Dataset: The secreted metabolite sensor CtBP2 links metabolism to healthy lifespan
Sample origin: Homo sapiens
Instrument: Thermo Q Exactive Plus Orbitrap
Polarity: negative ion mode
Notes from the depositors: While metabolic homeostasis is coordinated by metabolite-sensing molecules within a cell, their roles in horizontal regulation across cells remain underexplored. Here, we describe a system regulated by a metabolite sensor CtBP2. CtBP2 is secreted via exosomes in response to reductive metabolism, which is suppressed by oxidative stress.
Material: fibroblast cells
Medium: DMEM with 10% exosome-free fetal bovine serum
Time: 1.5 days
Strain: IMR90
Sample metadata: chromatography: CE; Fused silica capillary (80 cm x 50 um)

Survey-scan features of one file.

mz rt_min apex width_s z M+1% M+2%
78.959 10.40 6.6e5 4 - - -
96.969 10.41 8.2e5 2 - - -
78.959 10.45 8.8e5 8 - - -
96.969 10.45 8.5e5 5 - - -
521.983 10.46 1.8e6 6 1 10 3
442.017 10.46 8.4e5 6 1 11 2
619.960 10.46 4.5e5 6 1 11 3
96.969 10.51 8.1e5 6 - - -
96.969 10.53 8.1e5 2 - - -
96.969 10.59 8.5e5 2 - - -
78.959 10.60 5.5e5 2 - - -
96.969 10.61 8.3e5 3 - - -
96.969 10.66 7.7e5 5 - - -
78.959 10.72 1.4e6 7 - - -
603.965 10.74 1.2e6 9 - - -
426.022 10.75 4.2e6 5 1 11 2
252.490 10.75 3.1e6 5 1 3 -
78.959 10.75 2.1e6 5 - - -
252.992 10.75 3.5e5 5 2 23 -
505.988 10.76 9.6e6 7 1 11 3
1012.984 10.76 5.0e5 5 1 28 6
96.969 10.79 7.1e5 2 - - -
96.969 10.80 8.9e5 3 - - -
96.969 10.84 8.5e5 4 - - -
96.970 10.85 8.2e5 2 - - -
78.959 10.85 5.2e5 2 - - -
78.959 10.87 5.1e5 2 - - -
96.970 10.88 7.7e5 3 - - -
78.959 10.88 5.4e5 3 - - -
96.970 10.91 8.3e5 3 - - -
78.959 10.92 5.7e5 4 - - -
96.970 11.02 9.2e5 3 - - -
96.970 11.04 9.2e5 7 - - -
78.959 11.05 6.0e5 8 - - -
78.959 11.10 5.9e5 2 - - -
78.959 11.14 6.4e5 6 - - -
96.969 11.17 8.8e5 5 - - -
78.959 11.20 7.9e5 2 - - -
481.977 11.24 1.0e6 6 1 10 3
78.959 11.24 1.4e6 4 1 0 1
402.011 11.24 5.3e5 6 1 10 2
519.041 11.24 4.6e5 5 1 8 3
308.005 11.24 3.8e5 6 1 5 2
210.028 11.25 2.2e6 5 1 4 1
421.064 11.25 1.0e6 4 1 9 2
96.969 11.28 8.6e5 4 - - -
96.969 11.31 7.8e5 3 1 0 -
78.959 11.32 5.7e5 2 - - -
96.969 11.33 8.9e5 6 1 0 -
482.961 11.40 3.7e6 5 1 10 3
402.995 11.40 1.4e6 5 1 10 2
78.959 11.41 9.9e5 6 - - -
580.938 11.41 8.0e5 6 1 10 5
240.977 11.41 7.6e5 5 1 3 -
96.969 11.45 8.0e5 2 - - -
96.969 11.47 9.1e5 2 - - -
78.959 11.49 5.9e5 2 - - -
96.969 11.53 9.5e5 4 - - -
96.970 11.55 8.2e5 2 - - -
78.959 11.56 6.0e5 3 - - -
96.969 11.57 8.8e5 3 - - -
78.959 11.59 6.5e5 3 1 0 -
96.969 11.61 9.8e5 2 - - -
78.959 11.62 6.6e5 2 - - -
96.969 11.63 1.0e6 6 - - -
78.959 11.66 6.1e5 6 - - -
96.969 11.67 9.4e5 6 - - -
96.970 11.69 7.8e5 3 - - -
78.959 11.73 5.8e5 6 - - -
96.969 11.78 8.8e5 4 - - -
78.959 11.79 5.9e5 3 - - -
96.969 11.80 9.0e5 5 - - -
96.969 11.84 8.3e5 3 - - -
96.969 11.87 9.2e5 3 - - -
78.959 11.87 5.8e5 4 1 0 -
96.970 11.89 9.4e5 4 - - -
78.959 11.94 6.1e5 4 - - -
96.970 11.95 8.5e5 3 - - -
78.959 11.95 5.7e5 2 - - -
96.970 11.97 9.4e5 3 - - -
78.959 11.97 5.7e5 2 - - -
78.959 12.00 4.9e5 3 - - -
96.970 12.02 9.3e5 4 - - -
78.959 12.03 6.1e5 5 - - -
96.970 12.04 9.2e5 2 - - -
96.970 12.08 9.3e5 3 - - -
78.959 12.11 6.5e5 6 1 0 -
96.969 12.12 9.8e5 4 - - -
78.959 12.13 5.6e5 2 1 0 -
78.959 12.17 5.7e5 2 - - -
96.969 12.19 9.1e5 6 - - -
78.959 12.19 6.1e5 2 - - -
78.959 12.20 5.8e5 2 - - -
78.959 12.22 5.9e5 3 - - -
78.959 12.25 5.7e5 2 - - -
78.959 12.27 6.0e5 3 - - -
96.969 12.30 9.3e5 10 - - -
78.959 12.32 5.6e5 4 - - -
96.970 12.33 9.0e5 3 - - -
78.959 12.33 5.8e5 2 - - -
